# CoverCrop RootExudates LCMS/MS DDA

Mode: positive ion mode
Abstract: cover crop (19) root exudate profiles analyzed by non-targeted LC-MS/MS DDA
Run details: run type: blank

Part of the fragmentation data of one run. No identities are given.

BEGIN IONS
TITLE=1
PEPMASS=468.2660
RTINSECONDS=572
201.924 49
270.151 62
326.086 48
351.256 52
362.271 51
369.172 57
387.170 49
391.248 49
398.664 100
427.214 52
END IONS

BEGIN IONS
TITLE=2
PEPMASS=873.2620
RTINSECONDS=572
265.118 8
355.075 5
397.330 10
516.328 5
517.205 5
537.341 9
745.386 6
791.235 6
833.947 6
873.263 100
END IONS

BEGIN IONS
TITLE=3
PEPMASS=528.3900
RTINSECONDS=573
155.081 46
247.018 100
256.275 86
323.134 99
357.160 52
372.167 41
420.759 48
486.286 54
487.323 43
511.278 87
END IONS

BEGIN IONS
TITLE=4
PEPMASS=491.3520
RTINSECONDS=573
129.059 56
179.076 47
219.065 50
233.074 44
333.213 49
360.154 82
369.104 100
378.203 53
392.276 78
410.135 70
END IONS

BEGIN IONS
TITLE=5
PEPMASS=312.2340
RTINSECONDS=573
91.053 100
91.059 48
103.993 7
149.027 82
167.049 8
193.036 6
195.118 6
214.113 6
242.188 8
271.212 9
END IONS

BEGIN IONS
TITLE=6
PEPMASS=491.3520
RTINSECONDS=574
171.119 69
216.125 42
327.273 54
364.262 72
369.112 100
392.271 39
392.292 43
410.108 30
410.120 35
410.133 43
END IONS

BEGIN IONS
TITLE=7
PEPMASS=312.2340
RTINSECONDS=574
81.071 6
91.056 100
109.103 6
149.021 11
149.029 22
149.036 13
155.090 5
214.165 9
219.105 5
254.182 6
END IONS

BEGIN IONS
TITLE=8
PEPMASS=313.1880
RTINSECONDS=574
83.090 14
91.055 100
129.072 6
134.097 16
141.070 7
149.024 58
150.026 11
155.082 7
252.159 7
254.102 8
END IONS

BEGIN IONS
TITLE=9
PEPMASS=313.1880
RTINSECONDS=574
84.962 17
91.056 100
97.069 15
104.995 15
134.098 32
149.025 39
161.035 26
285.167 11
296.341 15
308.350 12
END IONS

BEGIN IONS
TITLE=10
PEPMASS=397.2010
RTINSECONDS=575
97.961 10
124.994 12
191.187 12
194.033 13
217.128 19
295.120 10
295.185 19
357.149 100
357.187 9
363.309 19
END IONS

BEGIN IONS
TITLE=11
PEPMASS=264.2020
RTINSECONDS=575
83.088 20
95.091 18
126.098 20
149.131 23
206.167 22
220.120 15
221.120 44
222.124 43
235.137 100
242.243 21
END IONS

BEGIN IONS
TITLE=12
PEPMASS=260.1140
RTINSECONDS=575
136.040 9
149.064 9
176.116 10
230.096 8
231.109 6
231.126 16
244.103 6
245.121 100
246.126 7
258.134 12
END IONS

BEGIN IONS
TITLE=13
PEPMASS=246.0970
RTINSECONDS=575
95.086 6
124.083 14
124.089 48
200.934 6
217.100 9
230.094 18
231.105 100
232.112 15
232.126 9
244.121 7
END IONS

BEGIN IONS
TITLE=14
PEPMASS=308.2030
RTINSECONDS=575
121.106 65
131.087 62
159.121 87
178.088 91
185.886 63
211.088 72
226.117 69
235.130 68
249.085 100
291.123 78
END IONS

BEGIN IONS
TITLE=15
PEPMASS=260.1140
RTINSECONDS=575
87.046 4
230.095 5
231.109 5
243.105 6
245.120 100
245.131 18
246.111 4
246.123 11
246.138 9
258.142 4
END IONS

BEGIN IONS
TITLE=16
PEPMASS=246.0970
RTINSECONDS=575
124.085 10
124.091 32
134.040 4
216.086 10
230.097 15
231.102 100
231.113 59
232.110 17
244.115 9
244.126 3
END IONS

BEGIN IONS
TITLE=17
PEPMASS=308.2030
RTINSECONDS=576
105.069 32
139.015 87
143.084 37
184.887 36
193.097 35
211.110 46
211.120 39
235.110 100
249.142 43
266.198 33
END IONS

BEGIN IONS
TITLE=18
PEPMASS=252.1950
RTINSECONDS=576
93.071 48
126.077 55
131.059 55
131.089 84
165.073 100
166.082 53
178.079 64
193.107 86
196.125 61
237.143 70
END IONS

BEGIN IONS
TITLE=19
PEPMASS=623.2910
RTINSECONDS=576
294.194 57
379.223 65
414.192 69
421.248 100
482.364 71
514.106 78
542.170 61
547.060 80
577.276 59
586.342 96
END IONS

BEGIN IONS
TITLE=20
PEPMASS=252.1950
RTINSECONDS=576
68.881 66
95.081 72
103.056 60
104.070 54
109.100 78
115.051 100
138.985 64
194.154 92
196.213 56
237.144 80
END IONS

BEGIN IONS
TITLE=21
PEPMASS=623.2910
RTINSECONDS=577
176.127 53
373.170 54
411.273 91
428.285 47
469.244 53
511.358 59
538.214 100
583.327 60
595.281 51
614.826 56
END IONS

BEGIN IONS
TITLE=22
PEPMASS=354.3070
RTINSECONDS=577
83.087 63
175.149 67
201.031 59
222.111 60
235.145 61
235.156 100
237.230 58
254.867 80
280.100 59
315.186 58
END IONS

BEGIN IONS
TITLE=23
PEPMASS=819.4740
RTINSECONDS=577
275.088 2
404.231 2
421.232 100
422.232 15
422.250 11
527.199 3
542.804 3
610.978 2
636.803 2
819.462 3
END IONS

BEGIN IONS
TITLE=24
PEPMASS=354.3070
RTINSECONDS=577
81.071 72
91.060 36
109.107 55
121.106 35
123.115 62
133.104 33
164.161 100
175.153 75
217.134 39
255.882 50
END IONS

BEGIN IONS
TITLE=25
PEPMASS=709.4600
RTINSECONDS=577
112.077 60
297.078 60
404.211 62
465.719 60
529.291 53
563.343 51
581.252 73
606.450 65
666.332 100
677.357 53
END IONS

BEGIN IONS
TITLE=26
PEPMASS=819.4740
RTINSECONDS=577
232.141 6
310.249 4
364.677 5
418.286 5
421.233 100
421.255 28
422.227 12
422.242 24
564.336 5
662.665 5
END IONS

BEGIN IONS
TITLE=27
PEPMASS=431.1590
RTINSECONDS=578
97.074 10
172.017 10
175.117 9
299.163 10
311.296 100
311.314 24
312.295 55
312.311 26
391.258 10
402.256 13
END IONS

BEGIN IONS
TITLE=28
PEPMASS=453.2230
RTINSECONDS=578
116.084 11
138.065 36
166.096 8
173.087 10
233.202 9
371.153 39
371.165 100
372.171 34
435.304 8
453.230 26
END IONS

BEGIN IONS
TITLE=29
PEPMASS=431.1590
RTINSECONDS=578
97.069 12
155.096 21
241.031 11
299.347 9
311.290 100
311.303 87
311.319 12
312.298 25
312.310 22
414.377 12
END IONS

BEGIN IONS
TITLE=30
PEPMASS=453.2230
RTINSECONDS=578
138.065 5
138.074 6
149.136 6
159.072 5
211.095 6
238.125 9
241.093 4
327.116 5
371.164 100
372.165 14
END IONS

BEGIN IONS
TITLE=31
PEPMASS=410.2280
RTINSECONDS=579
117.080 59
119.084 79
126.143 85
167.107 48
194.116 59
287.164 100
293.168 83
369.199 50
371.158 70
392.271 73
END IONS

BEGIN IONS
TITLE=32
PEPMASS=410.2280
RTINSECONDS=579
107.072 30
170.014 20
194.115 100
199.150 16
243.111 23
264.965 20
311.174 23
328.204 19
333.196 20
395.195 19
END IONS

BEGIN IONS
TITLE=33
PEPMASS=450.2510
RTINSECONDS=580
139.145 30
176.118 50
185.133 28
235.115 48
271.257 30
337.163 35
351.142 33
363.336 30
388.353 100
411.243 45
END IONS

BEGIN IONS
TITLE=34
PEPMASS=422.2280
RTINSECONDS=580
239.143 44
249.126 46
253.160 46
263.144 34
267.139 100
277.123 55
281.152 70
295.132 39
309.144 23
341.175 86
END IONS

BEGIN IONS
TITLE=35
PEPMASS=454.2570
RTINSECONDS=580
160.101 35
161.118 32
238.118 43
264.154 100
289.185 56
301.138 30
337.162 39
372.173 95
413.193 45
413.266 33
END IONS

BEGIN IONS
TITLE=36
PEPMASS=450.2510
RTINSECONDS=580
69.073 60
133.083 84
143.063 54
145.070 57
151.080 90
221.161 100
302.278 61
341.179 50
381.190 90
433.310 45
END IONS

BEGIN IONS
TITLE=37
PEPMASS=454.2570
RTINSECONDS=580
89.060 34
125.062 23
145.014 20
159.122 27
199.111 25
235.104 31
371.155 84
371.177 82
372.167 100
413.190 33
END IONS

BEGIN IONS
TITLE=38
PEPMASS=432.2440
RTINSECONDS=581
109.105 41
119.086 50
131.042 62
219.185 43
256.938 51
311.295 84
311.314 68
386.228 46
387.118 43
394.295 100
END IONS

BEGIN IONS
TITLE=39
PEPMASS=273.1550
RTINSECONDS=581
69.070 20
159.082 27
171.112 20
225.127 20
225.137 23
240.157 39
255.177 100
256.182 29
265.183 20
273.159 49
END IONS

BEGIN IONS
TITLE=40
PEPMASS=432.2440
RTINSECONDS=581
144.993 45
233.104 40
239.010 44
249.178 40
353.186 39
356.726 100
359.255 45
374.281 44
376.218 45
377.210 39
END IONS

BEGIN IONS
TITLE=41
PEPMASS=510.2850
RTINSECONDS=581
319.173 47
337.184 27
347.169 26
365.178 100
365.196 27
366.181 28
369.200 39
369.213 44
397.202 49
401.245 29
END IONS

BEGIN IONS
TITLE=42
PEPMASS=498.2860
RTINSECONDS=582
163.074 28
185.137 31
219.174 26
292.201 28
335.238 39
411.213 31
452.137 100
454.177 39
458.294 25
461.841 28
END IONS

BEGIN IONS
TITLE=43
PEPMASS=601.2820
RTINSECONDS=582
200.056 19
210.086 100
210.098 25
370.159 23
427.240 35
432.110 22
444.294 31
461.340 22
476.499 21
561.323 41
END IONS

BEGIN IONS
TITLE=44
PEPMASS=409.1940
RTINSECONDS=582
137.103 48
181.083 46
197.111 40
206.162 100
248.125 36
267.180 41
337.196 71
352.168 53
369.223 54
381.197 37
END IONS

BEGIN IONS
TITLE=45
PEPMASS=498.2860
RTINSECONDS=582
133.086 100
214.119 52
219.085 52
341.056 80
366.952 39
377.168 67
440.206 48
441.389 80
460.288 74
471.360 52
END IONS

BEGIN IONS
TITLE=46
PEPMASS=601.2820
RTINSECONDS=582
110.030 20
110.039 26
210.083 100
210.102 40
306.190 15
514.371 18
535.807 22
583.355 23
583.457 17
587.750 25
END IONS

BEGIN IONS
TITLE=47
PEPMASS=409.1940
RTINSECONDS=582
144.030 52
203.140 67
210.073 100
246.149 46
256.165 54
263.220 43
312.179 46
338.215 78
374.174 43
379.100 71
END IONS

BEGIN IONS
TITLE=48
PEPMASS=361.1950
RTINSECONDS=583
111.009 25
129.019 100
130.024 3
139.003 15
157.014 1
185.082 7
END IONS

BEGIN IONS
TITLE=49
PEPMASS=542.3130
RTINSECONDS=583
273.134 83
307.169 72
355.727 83
365.178 74
366.726 79
423.189 72
461.157 85
505.231 89
517.325 100
524.324 85
END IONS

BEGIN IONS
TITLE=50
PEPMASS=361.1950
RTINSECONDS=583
68.997 2
111.009 20
129.019 100
130.023 4
139.003 12
157.012 1
185.081 7
END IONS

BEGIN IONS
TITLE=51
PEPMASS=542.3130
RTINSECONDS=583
102.068 90
293.081 92
315.088 58
341.035 92
399.194 100
426.039 56
485.333 88
497.172 70
503.213 58
511.251 80
END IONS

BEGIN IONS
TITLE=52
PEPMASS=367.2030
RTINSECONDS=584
168.100 31
191.087 100
192.104 38
199.045 45
209.102 39
237.098 60
255.109 72
311.170 40
327.143 32
327.156 39
END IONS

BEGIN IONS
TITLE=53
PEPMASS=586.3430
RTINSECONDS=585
89.062 100
177.111 61
263.129 46
302.960 54
314.168 43
351.231 57
450.656 70
493.742 43
525.420 43
568.342 51
END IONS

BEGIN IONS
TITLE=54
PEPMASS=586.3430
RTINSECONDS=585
133.085 51
203.171 32
255.104 39
259.142 30
319.141 45
385.168 42
431.221 28
443.034 34
479.936 33
501.377 100
END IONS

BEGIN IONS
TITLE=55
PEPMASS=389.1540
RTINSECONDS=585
97.067 58
135.122 54
137.134 87
219.031 79
223.055 54
271.245 60
289.964 100
303.169 58
348.185 71
348.217 73
END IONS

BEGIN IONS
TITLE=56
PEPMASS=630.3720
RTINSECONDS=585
112.101 31
180.138 30
221.106 100
246.197 32
384.219 51
393.133 47
475.232 34
528.389 40
562.296 43
578.041 39
END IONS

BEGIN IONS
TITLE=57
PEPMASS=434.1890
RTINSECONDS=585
101.082 51
131.076 49
267.165 62
269.073 53
316.232 38
343.015 39
353.135 57
376.207 100
376.218 35
388.273 49
END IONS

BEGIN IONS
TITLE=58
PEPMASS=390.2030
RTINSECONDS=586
123.104 54
224.122 52
227.135 89
248.150 82
251.147 44
265.142 100
335.068 46
345.202 64
347.287 44
349.168 72
END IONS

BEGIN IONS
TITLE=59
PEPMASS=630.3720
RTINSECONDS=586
124.072 100
399.294 67
448.219 62
460.286 82
549.327 71
586.252 98
589.346 80
599.872 91
608.370 67
616.697 76
END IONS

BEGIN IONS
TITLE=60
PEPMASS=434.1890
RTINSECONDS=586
101.065 77
121.100 62
228.169 65
231.097 60
269.183 94
290.160 92
313.217 60
319.252 55
393.160 100
416.324 62
END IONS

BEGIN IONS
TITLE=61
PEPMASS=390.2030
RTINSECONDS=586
125.096 65
135.124 62
177.113 78
184.115 70
207.110 100
299.176 62
307.161 93
321.211 65
349.250 78
350.165 65
END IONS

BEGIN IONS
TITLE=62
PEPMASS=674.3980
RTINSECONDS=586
133.096 3
151.149 3
351.166 5
371.172 3
551.984 4
592.357 3
611.014 3
634.297 3
672.277 3
674.408 100
END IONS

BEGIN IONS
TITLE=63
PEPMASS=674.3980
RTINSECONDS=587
292.193 48
356.168 84
437.960 62
461.160 48
503.301 50
542.151 48
555.323 50
590.176 100
630.426 71
643.321 66
END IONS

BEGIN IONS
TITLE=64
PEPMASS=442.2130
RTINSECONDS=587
102.067 86
111.085 85
241.966 100
277.217 59
316.123 67
342.177 79
392.270 80
401.181 96
414.196 64
425.248 74
END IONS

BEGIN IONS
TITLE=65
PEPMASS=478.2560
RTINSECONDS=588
150.987 62
156.050 100
389.746 47
437.282 44
END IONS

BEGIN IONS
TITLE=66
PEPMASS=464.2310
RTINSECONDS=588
109.105 73
112.119 78
137.135 89
155.073 73
198.135 80
253.908 84
352.221 98
383.161 81
383.173 97
464.230 100
END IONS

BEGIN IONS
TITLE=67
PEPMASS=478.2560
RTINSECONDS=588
116.061 99
435.247 100
450.397 72
END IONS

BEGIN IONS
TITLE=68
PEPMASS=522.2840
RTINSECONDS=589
309.215 58
332.169 65
343.092 100
441.152 66
442.153 49
465.207 62
476.381 49
481.329 63
482.319 52
505.308 70
END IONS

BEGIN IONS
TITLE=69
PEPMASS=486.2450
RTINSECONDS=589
89.065 44
233.070 24
241.104 30
301.174 27
337.211 41
363.135 35
365.144 100
422.219 27
442.051 24
453.722 70
END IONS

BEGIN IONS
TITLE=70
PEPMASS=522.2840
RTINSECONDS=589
177.115 41
294.128 62
297.200 53
358.690 38
365.236 32
376.674 38
390.764 32
392.353 53
437.265 100
466.254 71
END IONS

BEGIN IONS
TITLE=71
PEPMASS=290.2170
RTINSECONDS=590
110.056 64
117.068 43
119.083 100
121.103 84
166.122 68
185.872 87
205.014 73
208.116 57
231.124 50
255.199 55
END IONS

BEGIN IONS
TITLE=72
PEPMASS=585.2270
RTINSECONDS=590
261.162 5
281.082 12
300.247 6
327.156 100
328.156 13
328.172 20
329.054 6
386.948 6
481.323 4
528.068 6
END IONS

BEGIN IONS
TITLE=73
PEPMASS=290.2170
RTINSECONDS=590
105.035 51
159.043 45
205.098 78
220.179 100
232.109 74
232.179 44
234.146 43
248.992 81
262.230 36
276.143 49
END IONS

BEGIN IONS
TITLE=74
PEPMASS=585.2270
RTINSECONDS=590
69.050 13
121.063 7
191.081 6
210.101 5
233.190 6
281.087 9
327.156 100
327.174 32
384.199 9
443.294 6
END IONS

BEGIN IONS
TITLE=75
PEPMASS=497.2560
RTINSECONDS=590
117.094 57
210.092 44
259.184 66
311.150 44
371.159 90
371.175 100
441.212 77
451.025 51
462.219 62
474.235 57
END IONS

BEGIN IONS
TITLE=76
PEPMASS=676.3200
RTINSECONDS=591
123.083 5
133.088 7
153.096 7
417.248 5
560.664 4
577.279 6
594.946 6
595.007 5
595.280 5
676.328 100
END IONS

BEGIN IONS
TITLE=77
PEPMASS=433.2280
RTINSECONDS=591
95.090 59
133.105 54
135.081 77
157.074 80
157.090 61
225.114 53
233.155 74
275.140 100
341.136 54
346.242 83
END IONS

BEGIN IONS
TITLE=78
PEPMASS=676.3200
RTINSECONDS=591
103.044 37
229.169 30
359.234 19
407.956 27
412.108 24
432.277 42
516.250 32
534.255 22
634.486 20
676.313 100
END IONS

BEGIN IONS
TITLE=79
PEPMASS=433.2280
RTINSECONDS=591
96.083 46
97.018 37
131.091 37
133.086 100
157.088 39
201.119 62
310.187 38
334.143 45
363.134 42
393.208 45
END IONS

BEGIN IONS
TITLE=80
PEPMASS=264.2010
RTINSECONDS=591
81.074 47
121.083 24
121.108 32
126.097 30
151.154 25
207.030 100
221.114 34
235.138 33
235.149 42
250.078 22
END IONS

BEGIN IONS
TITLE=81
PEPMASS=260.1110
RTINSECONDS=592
95.009 63
102.958 51
115.050 78
118.918 54
136.926 100
149.060 52
179.086 70
244.128 73
245.131 73
246.142 81
END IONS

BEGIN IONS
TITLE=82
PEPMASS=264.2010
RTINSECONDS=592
67.058 34
81.080 44
126.090 44
135.116 30
207.034 64
208.028 33
221.120 60
222.124 31
235.139 100
249.063 30
END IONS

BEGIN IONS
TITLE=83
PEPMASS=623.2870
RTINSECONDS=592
104.898 51
188.111 63
299.063 58
309.379 58
339.164 77
349.178 67
483.315 58
498.981 100
506.539 61
551.135 100
END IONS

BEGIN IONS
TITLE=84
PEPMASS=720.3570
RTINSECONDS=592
193.051 28
315.154 68
323.146 38
361.077 100
465.795 29
554.303 66
638.034 31
641.362 54
679.889 38
713.325 34
END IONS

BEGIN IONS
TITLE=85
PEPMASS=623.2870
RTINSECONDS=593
184.074 100
188.077 47
229.125 78
306.158 98
346.284 69
403.024 80
412.200 53
587.287 45
606.491 45
607.306 49
END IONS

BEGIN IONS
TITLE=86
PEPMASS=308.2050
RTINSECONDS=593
97.062 92
161.099 75
161.139 76
164.014 69
209.080 65
209.160 61
276.153 51
277.121 100
282.130 75
294.167 82
END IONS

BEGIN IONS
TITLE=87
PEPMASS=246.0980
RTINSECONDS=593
124.079 27
124.086 100
124.094 28
141.073 32
165.115 20
165.153 17
201.056 20
205.151 21
218.097 20
231.100 17
END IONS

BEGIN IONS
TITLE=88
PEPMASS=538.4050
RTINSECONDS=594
144.071 59
146.037 100
227.203 54
232.162 66
274.151 83
279.138 53
336.245 73
370.184 64
402.169 95
439.208 53
END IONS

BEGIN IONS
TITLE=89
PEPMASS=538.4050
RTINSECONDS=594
149.021 32
241.048 71
263.092 56
335.056 36
371.145 35
371.165 46
373.182 100
462.308 33
503.394 56
529.152 46
END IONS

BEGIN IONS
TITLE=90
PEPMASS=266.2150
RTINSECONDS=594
67.055 28
98.986 100
101.948 34
118.930 24
137.145 36
179.111 31
222.127 27
223.138 46
225.133 25
251.176 24
END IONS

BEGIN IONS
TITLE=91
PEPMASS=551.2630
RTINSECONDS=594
157.118 100
222.081 70
239.168 53
302.181 72
339.172 53
343.217 79
411.210 70
444.410 56
496.200 63
534.398 61
END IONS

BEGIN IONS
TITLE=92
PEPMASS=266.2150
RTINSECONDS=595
95.085 37
98.986 100
128.080 46
140.104 23
150.085 23
208.117 20
224.141 24
225.132 43
238.159 50
251.160 45
END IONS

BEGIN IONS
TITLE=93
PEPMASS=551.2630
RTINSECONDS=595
303.211 97
307.079 68
333.236 41
339.174 43
426.731 47
432.229 55
440.682 51
477.158 100
511.235 80
511.289 64
END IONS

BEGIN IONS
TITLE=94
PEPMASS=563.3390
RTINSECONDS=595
136.085 100
257.150 35
307.169 72
417.245 38
428.263 35
441.816 40
463.012 44
522.033 32
528.363 59
546.382 92
END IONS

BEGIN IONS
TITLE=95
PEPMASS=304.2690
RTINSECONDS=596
85.101 79
119.087 100
120.082 70
179.092 68
186.140 65
205.093 86
208.078 70
220.122 93
242.234 61
286.170 100
END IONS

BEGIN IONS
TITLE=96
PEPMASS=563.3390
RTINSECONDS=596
335.156 21
397.720 21
441.805 35
446.294 33
510.371 18
528.367 100
546.341 43
546.364 27
547.392 22
563.332 48
END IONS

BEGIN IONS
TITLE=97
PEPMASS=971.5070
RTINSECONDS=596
339.164 81
525.778 28
560.299 31
568.220 27
655.313 100
655.337 100
656.310 53
656.334 59
716.883 58
932.217 27
END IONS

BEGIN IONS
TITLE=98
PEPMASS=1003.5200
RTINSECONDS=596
339.156 2
461.779 2
598.955 2
655.330 3
686.896 2
687.321 2
687.346 7
688.320 5
925.721 2
1003.506 100
END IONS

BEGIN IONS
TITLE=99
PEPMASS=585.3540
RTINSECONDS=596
164.071 32
281.089 35
327.154 43
327.169 100
339.169 35
411.176 41
418.374 49
472.175 53
487.284 48
488.233 54
END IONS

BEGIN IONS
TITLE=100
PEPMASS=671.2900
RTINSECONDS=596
125.149 9
133.087 9
227.195 5
339.155 8
340.157 5
355.134 100
356.138 26
551.317 7
627.466 6
671.292 10
END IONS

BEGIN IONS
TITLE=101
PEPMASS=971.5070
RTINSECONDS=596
339.168 6
646.403 1
654.399 3
655.315 8
655.342 9
655.883 2
656.337 7
781.444 3
922.431 1
971.497 100
END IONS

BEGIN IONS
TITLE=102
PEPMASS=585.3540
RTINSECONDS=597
133.088 51
163.118 45
179.148 40
266.882 41
305.203 41
327.151 45
327.161 100
487.280 48
524.821 39
545.252 42
END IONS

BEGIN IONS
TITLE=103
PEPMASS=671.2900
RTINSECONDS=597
133.082 4
184.147 4
339.151 4
339.166 6
355.134 100
356.137 18
371.165 5
475.651 9
490.266 4
603.807 10
END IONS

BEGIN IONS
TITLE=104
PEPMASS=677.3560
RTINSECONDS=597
173.087 5
199.044 6
203.096 9
263.163 5
468.207 9
637.372 8
643.616 5
644.768 6
647.867 8
677.363 100
END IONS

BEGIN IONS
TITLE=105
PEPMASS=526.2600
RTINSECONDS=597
109.110 100
189.045 51
227.104 48
227.208 47
235.093 71
320.171 47
447.206 58
465.176 45
474.257 62
509.297 52
END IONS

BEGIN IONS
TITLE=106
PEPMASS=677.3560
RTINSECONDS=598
181.103 59
263.111 39
310.188 49
374.214 39
498.206 65
523.866 100
565.351 40
603.426 43
637.381 40
659.399 77
END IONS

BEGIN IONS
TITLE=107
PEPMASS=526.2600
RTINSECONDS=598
100.116 36
149.074 46
163.158 84
184.105 36
222.167 38
227.201 68
371.244 59
408.213 41
485.254 51
485.296 100
END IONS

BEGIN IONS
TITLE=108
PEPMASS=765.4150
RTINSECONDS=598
184.085 3
522.203 2
553.917 7
628.431 2
628.877 3
683.299 7
683.347 3
684.300 2
684.322 3
765.423 100
END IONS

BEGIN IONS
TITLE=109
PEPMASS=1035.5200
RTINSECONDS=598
193.133 4
687.316 5
688.330 3
719.328 3
719.355 5
720.357 3
872.920 3
873.492 2
936.486 2
1035.507 100
END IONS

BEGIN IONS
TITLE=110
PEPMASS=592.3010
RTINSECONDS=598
278.179 50
331.206 47
352.793 65
371.164 100
405.226 50
406.198 52
419.363 68
552.335 43
570.392 43
581.810 47
END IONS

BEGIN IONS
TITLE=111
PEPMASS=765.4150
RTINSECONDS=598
339.167 4
491.327 2
493.721 3
625.462 4
628.874 3
643.001 3
683.299 6
683.331 8
725.369 5
765.419 100
END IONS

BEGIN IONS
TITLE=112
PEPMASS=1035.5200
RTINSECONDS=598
668.237 3
687.347 6
703.314 3
710.138 5
719.338 9
775.258 3
876.659 6
976.111 4
992.844 5
1035.507 100
END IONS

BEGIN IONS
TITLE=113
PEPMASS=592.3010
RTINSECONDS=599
109.099 24
276.175 25
368.206 18
395.791 36
471.280 26
530.388 28
540.950 44
551.275 20
569.016 21
592.304 100
END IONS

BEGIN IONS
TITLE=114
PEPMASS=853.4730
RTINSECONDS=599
81.035 1
602.387 2
636.740 3
721.410 3
755.421 2
771.270 2
809.110 2
813.450 1
825.478 2
853.470 100
END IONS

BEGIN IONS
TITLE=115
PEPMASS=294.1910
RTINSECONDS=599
81.067 47
97.066 66
105.077 78
135.117 44
229.145 49
240.138 56
250.163 62
266.125 42
276.182 47
294.193 100
END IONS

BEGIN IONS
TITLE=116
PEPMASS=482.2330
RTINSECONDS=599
109.104 16
147.116 7
223.112 13
227.201 100
235.151 8
303.243 17
378.158 16
382.263 10
411.001 8
441.275 12
END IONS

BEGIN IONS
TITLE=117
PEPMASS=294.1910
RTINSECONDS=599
107.084 66
110.109 71
121.099 87
123.112 49
149.130 37
217.046 73
225.171 46
253.228 38
265.188 37
294.191 100
END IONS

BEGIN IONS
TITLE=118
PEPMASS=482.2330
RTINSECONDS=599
89.062 52
109.063 34
227.197 100
227.207 78
231.101 28
285.151 35
303.150 48
393.232 35
397.278 29
464.300 35
END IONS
